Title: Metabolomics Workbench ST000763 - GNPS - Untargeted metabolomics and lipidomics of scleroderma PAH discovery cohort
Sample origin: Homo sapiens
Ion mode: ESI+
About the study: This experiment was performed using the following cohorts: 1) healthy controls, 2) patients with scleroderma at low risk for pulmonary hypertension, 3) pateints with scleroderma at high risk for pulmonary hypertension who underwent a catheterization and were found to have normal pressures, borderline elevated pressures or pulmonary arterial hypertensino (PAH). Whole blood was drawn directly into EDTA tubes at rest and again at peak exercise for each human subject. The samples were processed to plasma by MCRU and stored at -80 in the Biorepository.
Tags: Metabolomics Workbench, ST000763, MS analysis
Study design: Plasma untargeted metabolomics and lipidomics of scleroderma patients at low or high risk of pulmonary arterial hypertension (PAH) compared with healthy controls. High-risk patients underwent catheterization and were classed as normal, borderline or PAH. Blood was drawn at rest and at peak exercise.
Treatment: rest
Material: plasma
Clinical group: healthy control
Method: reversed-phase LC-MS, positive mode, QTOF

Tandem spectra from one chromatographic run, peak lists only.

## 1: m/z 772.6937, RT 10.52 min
# peak_mz  RA %
55.0596  1
83.0882  2
100.1130  28
184.0769  1
343.1911  3
344.1991  3
370.3578  2
772.6943  100

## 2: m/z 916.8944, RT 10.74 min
# peak_mz  RA %
264.2673  8
575.5021  13
591.5331  6
601.5162  14
603.5309  63
605.5494  8
614.6196  13
615.5334  20
617.5477  100
619.5615  30
629.5472  8
643.5646  13
898.8879  74
899.8081  8

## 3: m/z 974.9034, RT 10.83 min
# peak_mz  RA %
88.1132  8
100.1121  6
603.4993  1
873.7646  25
873.8007  7
974.9042  100

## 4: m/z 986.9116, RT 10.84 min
# peak_mz  RA %
100.1120  5
102.1335  1
369.3551  3
641.5859  2
986.9037  100

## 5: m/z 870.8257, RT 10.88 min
# peak_mz  RA %
573.4830  1
575.5032  1
579.5312  2
580.5345  9
581.5392  22
582.5416  30
583.5443  19
783.5735  2
853.7214  1
870.8211  100

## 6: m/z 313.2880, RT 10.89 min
# peak_mz  RA %
88.1138  6
91.0555  94
145.0998  8
149.0226  100
163.1527  6
170.0833  7
203.1802  8
205.0802  20
205.0924  13
212.1394  13
239.0727  10
269.0307  8
271.1527  6
313.2879  90

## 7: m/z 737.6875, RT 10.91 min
# peak_mz  RA %
88.0779  2
179.0038  2
367.3392  2
369.3452  7
381.3473  2
432.2831  4
434.2667  4
449.4244  2
461.4254  2
579.5234  5
579.5427  8
677.4852  3
702.5786  11
737.6937  100

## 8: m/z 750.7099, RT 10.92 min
# peak_mz  RA %
83.0883  2
88.1133  8
100.1126  40
321.2126  2
322.2245  1
369.3491  5
370.3543  6
381.2220  1
381.2372  1
382.2321  1
387.2926  1
750.7077  100

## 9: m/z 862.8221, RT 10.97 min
# peak_mz  RA %
561.5223  9
563.5369  46
565.5524  53
575.5012  14
577.5173  11
589.5502  97
591.5682  12
603.5311  5
605.5459  3
617.5825  4
761.5807  3
845.7925  16
862.8156  100

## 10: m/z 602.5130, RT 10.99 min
# peak_mz  RA %
88.0759  4
88.1137  49
252.2686  5
525.2221  2
537.2415  3
555.2575  3
602.5148  100

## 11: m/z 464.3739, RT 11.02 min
# peak_mz  RA %
74.0975  69
88.1126  12
147.0660  8
207.0423  8
223.0574  8
327.0321  5
343.0105  32
343.0294  7
381.2217  8
429.0921  6
431.0865  36
447.1120  54
447.1461  17
464.3689  100

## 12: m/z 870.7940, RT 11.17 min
# peak_mz  RA %
184.0755  3
382.2651  4
573.4750  4
597.4905  3
599.5242  2
751.5872  3
752.6013  3
783.5634  10
810.5835  6
810.6343  11
812.6152  3
853.7219  5
853.7427  4
870.7827  100

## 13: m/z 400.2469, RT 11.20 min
# peak_mz  RA %
74.0983  6
88.0775  9
88.1132  100
100.1128  4
199.0747  3
271.1509  3
339.9686  3
382.3229  2
383.1541  2
383.2788  6
400.2462  49

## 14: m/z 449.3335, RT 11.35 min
# peak_mz  RA %
59.0629  46
84.0824  2
88.1138  3
89.1187  1
350.3432  3
366.1770  4
366.2105  4
366.2422  1
449.3383  100

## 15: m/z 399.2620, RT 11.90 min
# peak_mz  RA %
88.1133  26
100.1128  6
102.1288  8
199.0726  12
256.9638  35
299.1622  22
312.1545  6
312.1919  17
319.1953  7
338.9681  100
339.1590  6
362.9079  7
380.9171  9
381.3159  17

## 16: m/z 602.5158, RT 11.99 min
# peak_mz  RA %
88.0774  7
88.1131  37
100.1115  1
525.2243  3
537.2567  3
555.2682  1
602.5074  100

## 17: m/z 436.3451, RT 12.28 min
# peak_mz  RA %
84.0819  5
88.1134  11
149.0231  46
167.0317  10
263.0609  6
271.9752  5
279.1572  12
309.2231  6
353.1863  10
353.2161  10
391.2835  45
394.2084  6
419.3164  9
436.3430  100

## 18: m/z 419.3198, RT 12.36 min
# peak_mz  RA %
71.0877  10
85.1026  8
88.1133  27
89.1170  9
127.1474  13
149.0227  100
275.1651  19
293.1745  20
314.9675  11
336.1631  16
336.2012  16
358.9602  12
359.1782  12
377.2194  9

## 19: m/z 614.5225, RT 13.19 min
# peak_mz  RA %
83.0876  2
100.1130  25
267.0011  2
281.0142  8
295.0329  4
309.0458  2
309.0804  2
521.2562  3
549.3229  3
563.3482  11
579.3740  9
597.3796  3
597.4464  3
614.5156  100

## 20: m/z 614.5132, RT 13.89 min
# peak_mz  RA %
83.0877  2
100.1128  22
133.0863  1
252.9831  2
266.9957  2
281.0157  7
295.0323  2
309.0466  2
549.3255  1
563.3430  7
579.3737  8
597.3817  3
597.4587  3
614.5151  100

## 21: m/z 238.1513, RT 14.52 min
# peak_mz  RA %
84.0820  11
88.1140  14
98.9761  5
112.0518  10
137.0313  9
137.0709  5
137.1041  4
154.0981  13
155.0830  7
196.0692  5
196.1077  18
196.1441  27
221.1509  10
238.1553  100

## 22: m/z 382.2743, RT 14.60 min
# peak_mz  RA %
88.1146  100
100.1145  71
102.1304  34
238.1396  22
254.1493  27
280.1672  22
281.1611  24
283.1689  42
295.2030  30
296.1975  35
298.1924  22
340.1959  45
364.2959  30
365.2210  24

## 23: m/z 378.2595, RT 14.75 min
# peak_mz  RA %
88.1120  3
100.1126  20
187.0363  2
201.0460  11
256.9629  9
257.9256  2
257.9657  14
277.1660  2
279.0927  100
284.9710  3
295.1751  6
300.9205  3
336.2022  2
378.2538  33

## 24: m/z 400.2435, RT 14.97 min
# peak_mz  RA %
74.0982  8
88.0765  14
88.1134  100
100.1129  3
220.9132  3
271.1500  4
339.9714  10
341.1803  7
383.2274  2
383.2809  5

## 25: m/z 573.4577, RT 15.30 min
# peak_mz  RA %
59.0626  24
252.9833  1
261.1113  2
513.1815  8
573.4659  100

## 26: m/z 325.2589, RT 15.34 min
# peak_mz  RA %
84.0840  11
88.1130  100
127.0821  8
139.0116  10
181.0605  11
222.9766  8
223.1089  26
238.1581  10
264.9817  18
266.1496  10
266.1862  9
283.1821  13
308.1595  9
325.2609  65

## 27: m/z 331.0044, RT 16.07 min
# peak_mz  RA %
91.0565  11
98.9842  98
104.9928  11
128.9532  7
149.0218  15
150.0291  7
174.9911  14
176.9897  45
248.9699  8
252.9952  37
254.9935  21
262.9815  28
314.1468  21
331.0019  100

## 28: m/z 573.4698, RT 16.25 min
# peak_mz  RA %
59.0632  22
261.1132  2
453.1878  2
455.2273  2
513.1859  3
573.4648  100

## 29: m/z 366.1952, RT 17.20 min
# peak_mz  RA %
88.1133  33
201.0469  11
223.1061  2
263.0174  4
279.0929  100
331.9527  3
366.1997  28

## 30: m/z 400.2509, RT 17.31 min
# peak_mz  RA %
74.0993  7
88.0768  17
88.1133  100
100.1124  3
220.9205  2
271.1556  4
339.9528  4
339.9691  4
383.2242  2
383.2796  5
400.2480  68

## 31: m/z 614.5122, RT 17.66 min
# peak_mz  RA %
83.0874  1
100.1129  23
252.9830  1
267.0026  1
281.0134  4
295.0304  2
309.0462  1
549.3257  1
551.2961  1
563.3468  5
579.3743  6
597.3906  2
597.4498  2
614.5153  100

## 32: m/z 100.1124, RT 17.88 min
# peak_mz  RA %
53.0418  4
55.0581  100
83.0877  69
100.1137  56

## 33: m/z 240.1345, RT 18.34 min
# peak_mz  RA %
84.0807  3
85.0411  23
98.9740  4
127.0861  49
149.0230  4
157.9744  3
158.0111  5
180.9776  18
195.1238  2
198.0876  4
198.1224  4
223.1101  4
223.1243  2
240.1342  100
